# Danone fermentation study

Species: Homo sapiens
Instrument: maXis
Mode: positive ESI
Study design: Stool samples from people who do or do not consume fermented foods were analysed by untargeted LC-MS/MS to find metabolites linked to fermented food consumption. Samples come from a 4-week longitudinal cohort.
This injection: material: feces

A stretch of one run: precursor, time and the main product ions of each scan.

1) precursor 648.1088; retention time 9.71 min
648.109 100
646.508 6
646.441 5
645.486 5
621.420 5
608.418 12
563.378 4
525.346 3
447.293 5
337.105 20
305.874 4
302.222 3
267.179 3
233.180 3
175.132 4
117.090 7
101.073 4
87.041 4

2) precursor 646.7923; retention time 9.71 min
646.793 29
644.463 30
643.481 22
609.421 29
608.419 73
447.301 31
389.256 21
337.106 100
331.214 21
305.870 30
286.857 23
267.181 44
244.162 30
233.176 20
215.149 29
186.123 24
117.090 43
81.029 26

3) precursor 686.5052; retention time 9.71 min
686.510 37
684.549 5
684.501 4
683.955 3
683.646 4
683.524 8
683.479 13
682.639 4
665.621 4
664.620 3
404.247 7
403.242 24
402.233 26
401.230 100
263.257 4
262.244 4
101.071 24
87.043 4

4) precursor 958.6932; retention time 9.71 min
958.689 100
957.185 23
956.719 16
956.220 12
955.707 21
853.585 20
795.546 23
737.498 21
680.463 14
679.460 24
621.416 13
563.375 17
505.339 17
447.296 19
389.251 14
175.134 24
117.091 23
99.079 14

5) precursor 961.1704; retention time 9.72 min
961.169 100
959.662 12
959.199 11
958.691 18
958.187 18
957.682 3
957.190 2
854.588 1
795.547 2
738.500 1
737.509 2
679.458 2
621.424 2
563.379 2
447.294 2
244.164 1
175.133 2
117.093 2

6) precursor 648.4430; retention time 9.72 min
648.444 100
646.443 5
645.496 3
563.373 3
545.367 3
525.350 3
467.817 3
447.294 4
389.253 3
380.244 3
337.104 16
305.871 3
215.145 2
186.127 4
175.134 3
117.092 7
101.070 8
99.082 4

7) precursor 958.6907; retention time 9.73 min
958.693 100
957.171 9
956.719 13
956.207 11
955.704 16
911.631 12
853.601 10
795.542 16
737.514 18
679.460 25
621.419 23
564.376 8
563.380 15
505.330 13
447.295 12
389.252 15
175.131 11
117.092 12

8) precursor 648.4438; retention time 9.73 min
648.445 100
646.797 3
646.513 3
646.454 3
645.499 3
621.415 3
563.378 3
467.304 3
447.293 3
389.252 3
337.105 11
267.173 3
247.829 5
233.178 3
215.145 4
186.126 4
117.092 5
101.069 5

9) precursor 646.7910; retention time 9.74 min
643.486 56
621.413 58
563.373 57
505.333 65
496.327 41
447.293 50
389.250 42
361.237 45
337.104 91
305.876 42
302.215 41
267.177 80
247.832 77
186.125 54
175.135 42
117.091 70
101.071 100
99.081 76

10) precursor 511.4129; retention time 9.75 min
511.413 100
509.806 1
509.514 4
486.183 1
469.315 1
431.512 1
307.263 2
283.282 1
282.275 3
255.256 2
254.250 2
253.262 1
228.144 3
227.196 2
227.139 13
160.949 2
142.940 3
133.088 1

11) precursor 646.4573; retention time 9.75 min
644.478 49
643.488 100
621.414 72
563.377 54
505.328 65
467.312 60
447.292 86
389.253 60
359.220 48
337.104 81
305.869 57
286.858 50
267.177 81
247.825 63
215.147 62
186.124 80
175.135 57
117.091 96

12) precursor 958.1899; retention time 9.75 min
958.190 100
955.710 14
912.626 9
911.626 14
853.591 13
796.539 10
795.543 25
737.501 30
679.465 28
621.420 18
564.382 10
563.377 21
505.337 25
447.288 18
389.252 14
233.176 11
117.091 16
87.044 14

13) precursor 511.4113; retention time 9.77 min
511.411 100
509.514 9
509.438 6
509.255 8
508.522 10
300.323 7
299.314 6
284.181 6
282.279 12
254.245 9
253.265 11
227.141 15
157.124 6
149.058 6
142.937 32
111.117 6
95.080 7
89.061 6

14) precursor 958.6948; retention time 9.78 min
958.692 100
957.162 19
956.712 11
956.209 9
955.703 15
955.193 8
795.550 10
738.507 8
737.508 15
679.457 12
621.422 14
563.374 14
505.334 12
447.295 12
389.252 8
273.185 8
117.090 10
87.043 8

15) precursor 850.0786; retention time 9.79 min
850.077 100
848.111 21
847.601 43
847.096 25
846.904 8
846.605 11
827.079 9
826.572 10
679.509 7
678.517 21
678.436 4
677.518 14
235.161 6
206.140 6
157.122 4
117.092 7
99.079 9
87.042 6

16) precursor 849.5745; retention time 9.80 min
849.579 100
847.600 35
847.102 18
846.606 8
846.562 5
846.437 5
845.576 8
827.563 6
826.549 5
793.539 4
679.521 5
678.511 16
677.513 15
157.121 6
117.092 6
101.068 5
99.081 5
87.043 5

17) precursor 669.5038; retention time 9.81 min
669.509 100
667.799 10
667.567 7
667.464 16
667.398 9
667.130 9
666.785 7
666.561 20
665.577 4
648.768 4
647.424 4
409.263 5
386.239 16
385.233 49
361.199 3
147.041 5
101.070 6
87.046 10

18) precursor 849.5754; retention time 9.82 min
849.579 100
847.598 30
847.095 21
846.623 17
846.589 12
845.617 10
826.577 6
806.565 6
678.515 15
677.509 24
264.179 6
235.158 6
159.140 6
117.087 7
101.069 11
99.080 12
87.045 12
81.030 8

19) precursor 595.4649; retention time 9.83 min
595.473 100
593.609 11
593.446 5
592.479 5
592.436 5
547.369 5
525.403 6
437.176 5
411.357 11
312.194 20
311.290 8
311.198 41
310.317 11
307.264 7
198.999 5
142.940 5
135.120 5
105.069 5

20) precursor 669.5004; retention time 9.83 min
667.798 20
667.458 34
667.114 15
666.785 13
666.568 36
666.525 23
666.443 11
665.582 11
653.454 8
648.641 9
417.256 15
397.309 9
386.239 37
385.235 100
359.218 7
265.255 8
233.172 7
81.074 7

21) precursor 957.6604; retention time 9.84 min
957.664 100
955.690 24
937.626 28
937.138 63
936.637 64
911.623 39
907.613 24
853.576 26
795.544 38
737.499 45
679.463 47
621.421 40
563.379 34
505.338 34
447.295 32
99.080 29
87.044 68
81.030 23

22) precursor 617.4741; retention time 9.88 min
617.477 100
615.592 2
615.486 12
615.429 4
614.486 4
614.418 4
573.355 3
571.472 2
335.216 3
334.207 16
333.203 90
305.170 7
303.194 3
166.127 2
101.070 2

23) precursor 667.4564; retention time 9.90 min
667.455 100
665.565 19
665.503 5
664.476 6
621.420 8
545.367 5
499.374 5
447.292 5
387.244 5
383.265 5
383.219 7
363.919 4
244.169 7
215.144 5
186.122 9
175.132 8
117.090 7
81.032 7

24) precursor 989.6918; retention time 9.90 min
989.685 100
987.722 15
987.644 4
987.207 14
986.710 8
986.203 3
985.704 2
911.623 3
853.580 3
796.558 2
621.424 2
503.326 2
447.288 2
445.272 2
313.205 2
175.124 3
117.088 3
99.077 2

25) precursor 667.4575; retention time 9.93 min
667.458 100
665.811 6
665.562 12
665.455 4
511.408 4
505.336 4
387.247 6
325.222 3
305.872 5
267.179 5
244.167 3
233.177 3
215.146 3
175.131 8
117.090 5
115.075 3
99.081 3
81.031 5

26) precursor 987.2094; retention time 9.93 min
987.215 100
985.685 18
985.251 16
984.741 15
969.678 12
853.586 13
795.534 14
738.510 15
737.507 12
679.458 20
621.418 14
563.377 21
505.340 18
447.300 28
389.257 16
175.134 17
117.090 13
87.045 12

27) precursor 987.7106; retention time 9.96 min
987.710 100
986.195 40
985.762 14
984.738 15
969.675 15
965.653 15
853.586 21
795.549 21
738.514 12
737.498 26
680.464 23
679.462 27
621.419 23
563.376 12
505.334 16
447.292 18
117.092 25
87.044 19

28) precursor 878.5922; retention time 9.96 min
878.598 100
876.621 32
876.114 21
875.901 6
875.676 8
875.616 10
875.101 10
874.653 8
874.603 15
858.049 6
856.593 6
856.106 13
855.593 7
834.572 5
799.574 5
583.384 6
157.124 6
99.077 8

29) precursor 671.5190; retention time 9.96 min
671.520 16
669.946 5
669.497 9
669.432 8
669.126 6
668.795 13
668.460 50
668.126 94
667.790 100
667.724 4
667.454 10
417.257 4
388.252 4
387.252 18

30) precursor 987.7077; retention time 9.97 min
987.709 100
986.184 37
985.741 9
985.233 10
984.731 13
983.706 7
966.152 10
911.629 6
853.587 7
795.541 13
737.495 13
679.456 10
621.418 9
563.377 14
505.337 11
175.132 8
117.091 13
87.045 10

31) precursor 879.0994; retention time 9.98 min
879.096 100
877.122 15
876.627 38
876.120 34
876.044 6
875.673 5
875.615 6
874.589 6
856.588 6
856.104 6
855.582 9
659.485 5
583.433 5
264.176 7
233.175 7
157.124 10
99.084 7
87.043 7

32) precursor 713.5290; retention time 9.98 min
713.531 70
711.617 5
711.565 8
711.514 14
711.133 5
710.815 9
710.607 6
710.539 6
709.605 4
709.559 4
709.487 4
455.305 4
431.233 4
429.256 5
403.236 8
402.236 25
401.229 100
87.046 5

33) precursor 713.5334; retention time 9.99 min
713.532 84
711.828 5
711.584 6
711.512 14
711.152 9
710.819 5
710.595 10
710.544 4
709.593 12
443.294 4
433.264 7
430.289 4
429.269 9
403.247 5
402.233 22
401.228 100
399.220 5
291.163 4

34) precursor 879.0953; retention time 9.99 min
879.100 100
877.120 22
876.693 6
876.619 28
876.122 23
875.674 14
875.599 9
856.083 9
855.588 12
597.398 6
595.392 7
489.331 5
469.301 7
351.265 5
350.907 5
349.277 5
88.044 6
87.042 6

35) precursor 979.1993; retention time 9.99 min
976.170 35
975.664 70
975.166 86
974.669 93
911.629 59
853.590 39
795.547 36
737.514 38
563.370 32
331.209 36
302.208 100
273.187 38
233.169 35
175.132 74
117.091 89
101.096 34
99.080 57
87.043 71

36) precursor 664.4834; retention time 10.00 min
662.508 70
661.505 68
621.418 74
563.373 53
505.335 87
447.293 92
438.289 75
409.268 59
389.252 68
331.210 65
305.873 63
247.835 67
233.176 54
215.143 57
175.133 56
117.090 99
87.044 100
81.031 57

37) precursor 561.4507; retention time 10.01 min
561.447 100
559.818 3
559.524 38
559.379 52
558.454 5
558.336 4
485.595 3
338.101 5
310.312 6
283.280 4
282.292 4
282.271 5
264.270 7
263.156 4
250.148 9
250.112 3
249.146 63
249.084 3

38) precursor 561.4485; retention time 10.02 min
561.449 100
559.865 3
559.519 30
559.377 31
559.268 3
558.458 3
546.520 4
515.315 6
282.279 3
281.295 3
267.159 3
265.269 3
264.269 5
250.144 8
249.147 69
209.122 3
205.121 2
122.068 2

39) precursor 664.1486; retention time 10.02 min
661.507 44
621.417 53
563.373 55
505.337 51
467.310 47
447.294 59
438.291 44
409.767 40
409.268 48
286.861 40
267.177 40
247.831 47
233.173 42
215.146 39
186.126 48
117.092 100
87.044 44
81.030 41

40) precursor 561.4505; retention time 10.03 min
561.451 100
559.521 33
559.453 5
559.381 40
559.280 4
558.449 5
546.531 8
515.320 4
398.350 2
305.867 3
293.313 2
281.288 2
281.125 2
264.264 6
250.148 10
249.147 60
149.064 3
133.101 3

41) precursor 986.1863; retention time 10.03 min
986.187 100
983.714 30
966.664 25
966.169 27
965.670 28
853.584 21
796.553 25
795.545 24
737.508 42
679.464 41
621.422 24
563.377 37
505.338 25
447.299 19
175.134 21
117.093 20
99.081 32
87.043 50

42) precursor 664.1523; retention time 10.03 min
661.500 75
661.470 54
621.419 73
563.374 59
505.338 59
467.310 54
447.297 100
438.294 71
389.254 66
380.247 81
305.872 71
267.181 87
247.830 78
244.166 64
186.126 50
117.091 96
87.043 52
81.031 56

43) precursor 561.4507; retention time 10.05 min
561.450 75
559.861 7
559.516 42
559.470 9
559.382 100
557.682 4
516.321 6
515.319 7
372.219 5
310.314 4
282.285 19
262.255 7
250.153 10
249.148 80
226.951 3
217.125 5
176.119 3
119.089 4

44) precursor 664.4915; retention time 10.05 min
661.499 79
621.418 49
563.381 65
505.333 75
496.334 55
447.291 99
438.292 68
389.250 65
325.218 88
305.874 74
286.866 47
273.183 48
267.180 66
247.834 72
215.146 72
175.132 54
117.091 100
99.081 65

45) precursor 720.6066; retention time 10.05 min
720.609 100
718.809 12
718.566 41
718.532 46
718.468 20
717.562 76
668.128 31
667.791 50
667.459 60
661.452 15
433.256 12
392.257 12
227.142 15
215.110 13
206.141 22
173.127 17
131.034 12
87.044 16

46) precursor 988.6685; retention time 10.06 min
988.664 100
986.687 39
986.190 26
985.733 3
984.718 6
966.660 4
966.154 7
965.660 8
853.569 3
795.543 5
737.511 7
679.462 6
621.421 7
563.378 3
233.174 5
175.130 4
117.091 3
87.045 9

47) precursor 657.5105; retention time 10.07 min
657.509 100
655.526 30
654.531 34
505.335 14
496.838 14
467.312 13
447.294 16
438.286 16
409.269 19
317.173 37
302.208 16
267.179 18
233.177 18
186.123 18
175.129 14
137.106 13
117.090 30
87.043 14

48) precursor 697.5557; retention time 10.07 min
697.558 100
695.982 11
695.728 5
695.555 14
695.506 16
695.231 9
694.987 6
694.591 3
693.545 5
507.441 3
417.258 4
412.259 4
391.245 3
365.138 4
332.111 3
273.190 3
256.237 4
87.044 5

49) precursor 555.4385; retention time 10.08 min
555.441 100
553.851 11
553.441 7
553.342 26
552.641 9
552.457 6
513.292 4
467.019 5
462.386 4
327.200 4
243.134 4
217.107 4
216.112 6
215.106 16
158.112 4
157.103 4
142.942 4
93.064 4

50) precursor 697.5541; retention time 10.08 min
697.559 100
695.974 12
695.797 3
695.584 5
695.531 14
695.470 16
695.325 5
695.226 12
694.955 3
694.581 4
417.255 4
415.239 3
391.250 3
387.218 3
383.226 3
337.103 3
331.219 3
267.164 3

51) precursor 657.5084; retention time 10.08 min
657.508 88
655.528 32
655.492 26
654.529 31
563.372 18
496.331 17
467.308 22
438.287 24
409.265 21
401.273 12
371.251 17
331.210 16
318.176 18
317.172 100
244.168 11
215.148 21
117.091 25
81.030 28

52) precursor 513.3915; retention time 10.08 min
513.392 100
511.389 9
511.271 7
465.977 8
461.397 11
343.199 7
284.188 9
277.195 9
220.062 10
216.998 9
201.067 11
190.129 9
172.077 9
161.089 10
161.055 42
147.041 9
147.010 7
142.937 23

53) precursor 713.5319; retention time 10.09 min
713.534 75
711.587 7
711.542 9
711.480 6
711.437 3
711.147 8
710.804 7
710.607 3
710.564 7
709.583 2
429.307 3
429.263 7
413.266 4
404.235 2
403.236 3
402.236 16
401.229 100
101.073 2

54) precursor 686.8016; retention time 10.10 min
686.802 100
684.800 11
684.479 19
683.513 11
683.436 10
668.460 8
667.789 12
667.441 8
563.382 9
429.277 8
403.244 25
344.904 11
286.857 7
247.832 8
185.123 7
157.117 7
117.092 14
81.030 11

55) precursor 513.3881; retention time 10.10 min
513.392 100
511.404 7
511.360 7
511.089 6
411.289 7
407.237 7
381.794 7
283.171 9
223.060 6
161.058 6
161.012 6
160.945 6
157.122 11
147.039 26
142.930 5
133.025 9
117.086 6
90.968 6

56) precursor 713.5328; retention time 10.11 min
713.532 83
711.566 8
711.511 13
711.420 5
711.144 12
710.813 9
710.601 8
710.465 3
709.603 8
430.261 4
429.295 3
429.266 4
403.255 7
402.235 28
402.191 3
401.229 100
366.128 3
261.144 4

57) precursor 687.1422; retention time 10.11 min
687.138 100
685.548 19
685.499 28
685.433 36
684.535 12
684.481 17
684.431 11
683.518 11
683.447 9
667.798 9
467.311 8
445.276 9
389.253 9
305.878 8
302.206 9
215.142 14
157.120 10
115.073 10

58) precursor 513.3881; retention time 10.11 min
513.393 100
511.377 8
511.328 5
469.320 6
468.959 4
465.399 6
445.225 4
430.334 6
412.330 11
411.279 4
402.202 5
369.220 5
310.309 6
252.133 5
188.064 5
157.136 5
147.039 33
142.940 13

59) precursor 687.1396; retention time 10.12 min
687.138 100
685.505 27
685.446 39
685.152 10
684.818 12
684.527 8
684.449 10
668.127 13
496.322 7
445.273 10
403.242 13
375.240 7
364.250 8
351.224 7
233.173 7
186.126 10
175.132 10
99.080 7

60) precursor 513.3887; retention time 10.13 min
513.388 100
511.828 6
511.461 4
511.367 9
510.587 6
510.460 5
469.272 3
428.524 5
411.313 4
383.097 3
315.152 4
310.333 3
265.135 4
161.049 4
147.039 53
142.941 10
124.079 4
101.067 7

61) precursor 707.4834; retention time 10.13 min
707.482 16
705.801 13
705.666 10
705.553 69
705.453 20
705.375 12
704.974 19
704.539 14
704.474 25
687.142 11
640.495 34
639.499 72
401.232 13
367.151 10
366.141 20
365.137 100
311.301 11
87.043 11

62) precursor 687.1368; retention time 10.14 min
687.142 100
685.522 11
685.498 12
685.434 17
685.160 6
684.810 9
684.468 4
683.527 8
679.464 5
679.159 4
403.248 8
267.180 4
233.179 7
215.141 6
117.089 5
115.077 6
101.071 6
81.030 5

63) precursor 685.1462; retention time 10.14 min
685.151 89
683.520 95
683.446 54
682.452 74
681.549 100
679.475 58
403.245 47
401.272 50
387.228 46
385.229 44
380.249 61
345.208 53
317.183 61
305.882 52
267.175 72
186.129 63
175.138 54
117.088 90

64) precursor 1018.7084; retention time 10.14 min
1018.705 100
1017.067 2
1016.728 13
1016.233 13
1015.742 9
1015.231 5
1014.750 4
1014.694 4
990.176 3
988.670 3
853.640 2
679.460 2
670.552 2
563.370 2
331.218 3
261.170 2
102.101 2
99.081 3

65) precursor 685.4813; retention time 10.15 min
685.487 100
683.521 80
683.443 22
682.547 19
679.469 45
563.380 19
554.872 22
525.347 22
505.342 29
447.289 19
403.244 33
389.250 19
273.187 23
235.162 23
175.130 27
117.090 27
99.080 25
81.031 20

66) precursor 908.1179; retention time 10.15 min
908.121 100
906.615 10
905.705 7
905.620 33
905.546 8
905.153 18
904.677 9
904.614 9
886.602 6
885.633 9
885.132 7
884.604 8
813.892 6
627.379 7
585.403 6
365.130 6
175.128 6
101.071 6

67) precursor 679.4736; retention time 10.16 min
677.835 9
677.792 11
677.518 13
677.462 28
677.406 53
677.118 32
676.783 19
676.451 19
513.384 11
398.274 12
366.140 33
365.136 100
338.110 13
337.105 64
285.852 12
267.179 9
247.158 10
117.090 16

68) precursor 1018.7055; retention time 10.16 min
1018.703 100
1017.103 2
1016.736 15
1016.320 3
1016.229 20
1015.712 17
1015.203 15
1015.102 2
1014.740 3
996.182 2
795.540 2
739.492 2
737.507 3
563.372 2
447.285 2
200.125 2
157.120 2
87.043 4

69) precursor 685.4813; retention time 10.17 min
685.489 100
683.568 49
683.443 45
682.529 35
679.467 43
563.375 37
525.356 28
447.289 54
403.240 60
331.216 30
313.198 25
306.205 42
291.220 27
286.855 28
267.180 46
215.147 33
117.090 47
81.031 68

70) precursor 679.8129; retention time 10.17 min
677.546 12
677.407 55
677.123 35
676.787 31
676.467 9
513.385 9
505.337 6
445.283 6
397.272 9
395.256 6
366.141 22
365.135 100
338.105 7
337.103 47
186.125 7
157.123 6
99.079 9
81.031 10

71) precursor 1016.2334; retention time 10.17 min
1014.719 48
1014.225 39
1013.716 67
1013.208 54
1012.753 39
995.173 40
994.684 87
965.666 39
853.580 58
795.537 39
737.487 50
735.478 41
621.426 48
371.240 50
203.127 42
159.134 54
99.078 56
87.043 100

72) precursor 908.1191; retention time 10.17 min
908.124 100
906.161 6
905.646 29
905.136 25
904.958 6
904.641 6
903.637 8
885.133 6
884.615 8
864.589 5
863.534 6
855.601 5
777.557 4
600.430 5
215.163 4
213.164 6
163.109 5
157.125 5

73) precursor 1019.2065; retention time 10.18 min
1019.208 100
1017.686 60
1017.593 2
1017.491 2
1017.422 2
1017.231 18
1016.729 25
1016.234 18
1016.097 2
1015.709 14
1015.207 10
995.191 2
994.665 3
911.629 2
737.506 2
261.168 3
233.175 2
87.045 4

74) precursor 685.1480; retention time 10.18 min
685.154 62
683.515 69
683.441 49
682.561 49
679.461 60
622.418 50
563.375 100
447.296 61
389.247 62
375.249 52
345.205 56
305.875 90
302.208 50
248.165 79
186.126 71
175.137 75
117.092 80
99.079 61
